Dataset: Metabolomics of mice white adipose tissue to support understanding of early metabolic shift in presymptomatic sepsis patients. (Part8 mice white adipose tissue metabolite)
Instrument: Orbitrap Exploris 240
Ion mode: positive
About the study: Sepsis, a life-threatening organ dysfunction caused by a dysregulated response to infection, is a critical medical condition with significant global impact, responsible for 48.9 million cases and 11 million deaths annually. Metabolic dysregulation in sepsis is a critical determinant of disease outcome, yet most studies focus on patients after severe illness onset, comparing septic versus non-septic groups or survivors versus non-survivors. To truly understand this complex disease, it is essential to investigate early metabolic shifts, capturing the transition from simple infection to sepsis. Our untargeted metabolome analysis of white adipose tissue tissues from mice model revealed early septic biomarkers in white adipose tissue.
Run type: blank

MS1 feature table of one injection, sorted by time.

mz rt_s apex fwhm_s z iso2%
127.112 834 7.4e4 61 - -
158.118 834 5.6e4 14 - -
529.332 834 5.2e4 5 - -
694.496 835 1.2e5 32 - -
464.431 835 8.8e4 14 - -
297.242 835 6.4e4 30 - -
209.138 835 5.4e4 5 - -
540.447 835 3.1e5 8 - -
230.890 835 8.6e4 16 - -
555.354 835 6.3e4 5 - -
514.789 835 6.0e4 6 - -
175.096 835 5.4e4 7 - -
308.295 836 1.0e5 5 - -
579.361 836 7.4e4 28 - -
113.096 836 7.3e4 15 - -
719.703 836 6.6e4 11 - -
200.165 836 5.6e4 8 - -
431.777 837 6.0e4 7 - -
233.175 837 5.7e4 10 - -
181.987 837 5.1e4 6 - -
601.374 837 6.3e4 17 - -
88.022 837 5.7e4 11 - -
207.174 837 5.4e4 14 - -
532.710 838 7.2e4 45 - -
716.437 838 7.1e4 34 - -
612.468 838 6.2e4 8 - -
394.831 838 4.8e4 3 - -
296.899 839 9.3e4 47 - -
229.143 839 7.4e4 18 - -
628.381 839 5.5e4 5 - -
496.421 839 3.0e5 7 1 -
237.221 839 6.2e4 9 - -
230.183 839 5.6e4 14 - -
152.969 839 5.6e4 11 - -
336.311 839 5.2e4 3 - -
762.592 839 5.1e4 8 - -
655.262 840 1.8e5 43 - -
158.962 840 8.2e4 30 - -
213.160 840 6.0e4 9 - -
268.227 840 5.8e4 11 - -
319.284 841 6.5e4 13 - -
313.310 841 6.0e4 18 - -
471.796 841 5.6e4 11 - -
376.820 841 5.3e4 6 - -
350.326 841 5.3e4 9 - -
565.855 841 8.8e4 32 - -
619.527 841 8.0e4 16 - -
566.570 841 6.6e4 18 - -
299.014 841 6.5e4 24 - -
684.297 841 6.0e4 5 - -
481.890 841 5.8e4 9 - -
244.227 841 5.5e4 7 - -
522.753 842 7.4e4 19 - -
521.773 842 7.3e4 24 - -
700.261 842 6.0e4 8 - -
225.185 842 5.8e4 16 - -
649.303 843 3.4e5 48 1 -
452.395 843 2.8e5 8 1 -
632.277 843 2.5e5 46 1 -
359.352 843 7.5e4 11 - -
279.232 843 6.9e4 9 - -
192.008 843 6.6e4 34 - -
467.301 843 6.5e4 7 - -
784.585 843 6.4e4 5 - -
256.300 843 5.8e4 7 - -
337.932 843 5.8e4 5 - -
511.328 843 5.7e4 7 - -
177.956 843 5.6e4 9 - -
701.410 843 5.2e4 7 - -
361.222 844 7.2e4 28 - -
125.032 844 6.9e4 57 - -
215.164 844 5.1e4 7 - -
303.289 844 2.5e5 8 - -
163.075 844 8.5e4 28 - -
320.316 844 8.0e4 7 - -
148.977 844 5.9e4 8 - -
549.455 844 5.2e4 5 - -
331.889 845 7.7e4 3 - -
380.301 845 6.2e4 5 - -
73.969 845 5.6e4 11 - -
315.253 845 5.1e4 7 - -
670.233 846 2.5e5 45 - -
408.368 846 2.1e5 7 - -
391.342 846 8.8e4 5 - -
608.385 846 7.1e4 12 - -
89.964 846 6.8e4 8 - -
448.350 846 6.4e4 9 - -
440.268 846 6.2e4 7 - -
150.112 846 5.9e4 14 - -
129.048 846 5.8e4 38 - -
155.047 846 5.3e4 14 - -
568.442 846 7.6e4 10 - -
152.969 846 6.8e4 7 - -
153.127 846 6.5e4 14 - -
518.369 847 1.2e5 9 - -
517.778 847 9.7e4 199 - -
287.269 847 6.7e4 18 - -
206.988 847 6.7e4 19 - -
213.160 847 6.4e4 21 - -
470.812 847 5.0e4 9 - -
481.817 848 7.3e4 47 - -
135.102 848 6.6e4 21 - -
535.335 848 6.1e4 3 - -
106.086 848 6.1e4 14 - -
700.427 848 5.5e4 6 - -
364.342 848 1.5e5 9 - -
420.319 848 8.7e4 83 - -
215.126 848 6.9e4 22 - -
241.180 848 6.1e4 7 - -
166.086 848 5.4e4 4 - -
347.316 849 1.4e5 8 - -
365.303 849 7.3e4 11 - -
257.247 849 5.8e4 6 - -
297.279 850 1.8e5 11 - -
308.280 850 5.4e4 5 - -
304.941 850 5.2e4 4 - -
394.352 850 7.2e4 60 - -
524.415 851 8.4e4 7 - -
420.405 851 7.2e4 12 - -
532.710 851 6.5e4 7 - -
595.372 851 6.4e4 9 - -
331.889 851 6.0e4 16 - -
384.838 851 5.9e4 9 - -
402.358 851 5.9e4 9 - -
571.429 851 5.3e4 4 - -
477.301 852 9.0e4 20 - -
237.185 852 8.1e4 41 - -
187.133 852 7.4e4 89 - -
225.185 852 7.0e4 8 - -
617.385 852 7.0e4 7 - -
300.290 852 6.6e4 26 - -
130.123 852 5.6e4 8 - -
380.301 852 5.6e4 6 - -
347.125 852 5.3e4 16 - -
199.126 852 7.2e4 50 - -
230.890 852 7.1e4 6 - -
328.012 852 6.0e4 8 - -
573.358 852 5.4e4 6 - -
330.008 852 5.1e4 3 - -
193.159 853 8.1e4 15 - -
184.133 853 6.9e4 41 - -
656.401 853 5.7e4 3 - -
237.148 853 5.4e4 5 - -
84.044 854 7.5e4 27 - -
103.050 854 7.0e4 9 - -
143.107 854 6.5e4 26 - -
200.165 854 6.4e4 10 - -
533.341 854 6.0e4 7 - -
154.123 854 5.2e4 3 - -
637.468 854 6.2e4 12 - -
332.290 854 5.7e4 7 - -
73.969 854 5.2e4 5 - -
265.253 854 5.0e4 7 - -
587.868 855 8.5e4 42 - -
609.881 855 8.0e4 8 - -
653.406 855 6.7e4 14 - -
518.812 855 6.4e4 6 - -
218.211 855 5.9e4 24 - -
684.297 855 5.3e4 7 - -
125.107 855 5.2e4 11 - -
67.054 856 6.5e4 5 - -
88.022 856 6.5e4 23 - -
89.964 856 6.1e4 3 - -
514.790 856 5.5e4 5 - -
196.126 856 6.0e4 22 - -
434.852 856 5.9e4 14 - -
207.174 856 5.4e4 3 - -
288.290 856 5.3e4 13 - -
181.987 857 6.5e4 8 - -
513.416 857 6.3e4 21 - -
601.374 857 5.9e4 7 - -
614.484 857 5.6e4 11 - -
469.329 857 5.5e4 13 - -
359.243 858 8.3e4 43 - -
532.710 858 7.2e4 16 - -
119.086 858 7.2e4 51 - -
447.282 858 5.7e4 4 - -
318.264 858 5.0e4 4 - -
554.410 858 8.3e4 32 - -
297.242 858 6.4e4 5 - -
268.227 858 6.2e4 5 - -
566.571 858 5.9e4 4 - -
160.982 858 5.7e4 16 - -
309.241 859 7.0e4 3 - -
257.248 859 5.6e4 5 - -
610.184 859 5.4e4 3 - -
125.032 860 8.8e4 14 - -
155.047 860 5.4e4 11 - -
365.303 860 7.2e4 7 - -
230.890 860 7.2e4 13 - -
213.185 860 7.2e4 37 - -
549.455 860 5.8e4 15 - -
104.071 860 5.1e4 7 - -
518.812 861 6.2e4 4 - -
246.243 861 5.7e4 4 - -
87.085 862 1.5e5 9 - -
691.351 862 8.2e4 23 - -
251.164 862 6.1e4 5 - -
343.296 862 6.7e4 33 - -
168.102 862 6.5e4 34 - -
195.101 862 6.2e4 5 - -
130.123 862 5.5e4 8 - -
237.221 863 8.3e4 12 - -
491.309 863 8.0e4 18 - -
804.490 863 7.0e4 11 - -
67.054 863 6.9e4 4 - -
431.777 863 6.8e4 26 - -
177.956 863 6.3e4 18 - -
211.094 863 6.0e4 9 - -
218.211 863 5.1e4 5 - -
245.051 863 5.0e4 4 - -
299.014 864 7.8e4 20 - -
371.226 864 7.5e4 14 - -
89.964 864 7.2e4 8 - -
457.329 864 7.2e4 7 - -
435.346 864 6.0e4 5 - -
407.186 864 6.7e4 11 - -
336.311 864 6.2e4 4 - -
282.204 864 6.1e4 8 - -
475.173 865 7.7e4 12 - -
253.143 865 7.1e4 81 - -
563.466 865 5.4e4 4 - -
152.969 865 5.4e4 7 - -
135.102 865 5.4e4 7 - -
341.269 866 9.4e4 7 - -
647.559 866 7.5e4 59 - -
154.123 866 6.7e4 20 - -
215.070 866 6.4e4 12 - -
215.164 866 5.6e4 8 - -
323.916 866 8.6e4 68 - -
243.195 866 7.3e4 9 - -
422.311 866 6.7e4 10 - -
106.086 866 5.6e4 9 - -
230.183 866 5.6e4 9 - -
610.184 866 5.1e4 9 - -
117.018 867 9.1e4 4 - -
444.254 867 6.1e4 9 - -
207.138 867 5.6e4 9 - -
210.110 867 8.1e4 10 - -
172.170 867 7.7e4 32 - -
439.379 867 7.5e4 14 - -
200.165 867 6.6e4 18 - -
268.227 867 6.3e4 6 - -
278.246 867 5.2e4 8 - -
369.384 868 9.4e4 57 - -
139.075 868 8.7e4 51 - -
265.180 868 7.6e4 12 - -
506.192 868 6.0e4 9 - -
356.279 869 1.9e5 7 - -
553.116 869 6.7e4 15 - -
67.054 869 6.0e4 4 - -
202.144 869 5.8e4 8 - -
73.969 869 5.7e4 8 - -
239.127 869 4.9e4 11 - -
716.437 869 6.8e4 6 - -
348.311 869 6.3e4 9 - -
181.987 869 5.7e4 7 - -
141.001 870 6.1e4 4 - -
440.268 870 5.9e4 8 - -
340.348 870 5.5e4 3 - -
625.237 870 5.4e4 8 - -
127.112 871 7.3e4 6 - -
496.421 871 6.9e4 7 - -
394.352 871 6.8e4 20 - -
591.496 871 6.8e4 28 - -
609.881 871 6.6e4 12 - -
85.101 871 6.5e4 31 - -
332.290 871 6.0e4 8 - -
383.352 871 5.9e4 5 - -
193.970 871 8.9e4 162 - -
150.112 871 6.4e4 14 - -
196.126 872 7.5e4 12 - -
111.044 872 6.4e4 3 - -
587.868 873 8.5e4 10 - -
385.137 873 7.4e4 16 - -
192.008 873 7.3e4 7 - -
319.284 873 7.1e4 15 - -
614.572 873 6.6e4 6 - -
380.337 873 6.2e4 24 - -
328.011 873 6.2e4 8 - -
129.091 873 6.1e4 14 - -
297.242 873 6.1e4 13 - -
518.813 873 6.0e4 3 - -
241.143 873 5.9e4 10 - -
130.123 873 5.5e4 4 - -
384.838 873 5.5e4 7 - -
184.133 873 8.2e4 9 - -
397.271 873 7.5e4 38 - -
701.410 873 7.0e4 8 - -
177.112 874 6.1e4 18 - -
123.055 874 6.0e4 7 - -
158.962 875 7.2e4 46 - -
684.203 875 6.8e4 32 - -
215.126 875 6.6e4 16 - -
454.767 875 6.2e4 4 - -
285.206 875 6.2e4 11 - -
253.946 875 6.0e4 11 - -
215.070 875 5.8e4 4 - -
365.303 875 6.7e4 10 - -
70.073 875 6.7e4 13 - -
185.154 875 6.5e4 47 - -
402.358 875 6.4e4 5 - -
129.048 875 5.8e4 13 - -
210.110 875 5.4e4 11 - -
230.890 876 6.3e4 6 - -
133.962 876 6.3e4 3 - -
347.125 876 6.2e4 6 - -
431.777 876 6.2e4 11 - -
281.173 876 4.7e4 5 - -
206.988 877 8.1e4 23 - -
121.954 877 5.4e4 15 - -
522.753 877 5.4e4 3 - -
207.159 878 6.7e4 40 - -
308.279 878 6.6e4 19 - -
141.001 878 6.5e4 9 - -
257.248 878 6.5e4 9 - -
376.820 878 6.1e4 11 - -
287.269 878 5.9e4 15 - -
334.308 879 1.0e5 13 - -
187.096 879 6.8e4 32 - -
67.054 879 5.5e4 6 - -
337.932 879 5.5e4 13 - -
89.964 879 6.6e4 10 - -
760.463 879 6.5e4 16 - -
88.022 879 5.7e4 15 - -
369.384 879 5.4e4 7 - -
181.987 879 5.2e4 9 - -
88.087 880 6.8e4 19 - -
595.372 880 6.1e4 4 - -
144.102 880 5.8e4 5 - -
668.685 880 5.3e4 7 - -
85.101 881 7.6e4 14 - -
551.345 881 7.3e4 9 - -
434.853 881 6.6e4 14 - -
245.051 881 6.1e4 9 - -
700.260 881 5.8e4 6 - -
163.112 881 5.7e4 6 - -
675.418 881 5.7e4 8 - -
148.097 881 5.8e4 7 - -
282.204 881 5.7e4 8 - -
237.221 882 6.4e4 8 - -
503.799 882 6.3e4 9 - -
246.243 882 6.0e4 20 - -
608.386 882 5.8e4 5 - -
445.288 883 7.6e4 4 - -
160.982 883 6.5e4 13 - -
156.102 883 6.0e4 5 - -
143.107 883 5.4e4 5 - -
114.055 883 5.0e4 4 - -
555.353 883 7.1e4 9 - -
601.374 883 6.0e4 7 - -
470.812 883 5.7e4 7 - -
719.703 884 7.3e4 20 - -
237.185 884 6.5e4 7 - -
481.890 884 5.7e4 8 - -
177.112 884 4.9e4 3 - -
230.183 885 6.4e4 7 - -
521.773 885 6.2e4 23 - -
256.300 885 5.3e4 4 - -
631.392 885 6.7e4 8 2 -
452.395 885 5.9e4 9 - -
587.868 886 6.3e4 9 - -
184.144 887 6.0e4 6 - -
402.358 887 5.9e4 9 - -
477.803 887 7.4e4 7 - -
67.054 887 7.0e4 12 - -
200.165 887 6.1e4 9 - -
579.361 888 9.3e4 32 - -
225.185 888 7.8e4 35 - -
394.352 889 7.2e4 15 - -
192.008 889 7.0e4 8 - -
514.789 889 6.1e4 16 - -
332.290 889 5.8e4 9 - -
610.184 889 5.4e4 9 - -
489.314 890 8.4e4 9 - -
326.147 890 6.5e4 38 - -
628.382 890 5.6e4 7 - -
154.123 890 5.6e4 5 - -
499.765 890 5.2e4 4 - -
127.112 891 7.6e4 19 - -
533.341 891 6.5e4 5 - -
218.211 891 5.6e4 21 - -
412.378 891 2.7e5 8 1 -
198.149 891 5.9e4 10 - -
180.102 891 5.4e4 23 - -
848.516 891 4.9e4 7 - -
653.407 892 7.0e4 30 - -
467.301 892 6.8e4 4 - -
684.203 892 5.7e4 10 - -
365.303 892 6.5e4 9 - -
141.001 892 4.8e4 4 - -
152.969 893 6.5e4 13 - -
242.211 893 6.3e4 5 - -
114.055 893 5.7e4 5 - -
195.101 894 6.5e4 11 - -
181.987 894 5.9e4 10 - -
315.253 894 5.3e4 4 - -
288.290 894 6.1e4 10 - -
244.227 894 6.0e4 5 - -
284.267 895 5.4e4 5 - -
628.194 896 3.2e5 7 - -
305.245 896 6.8e4 5 - -
269.174 896 5.9e4 12 - -
144.102 896 5.4e4 7 - -
347.125 897 6.0e4 16 - -
111.055 897 5.8e4 3 - -
700.261 897 5.5e4 6 - -
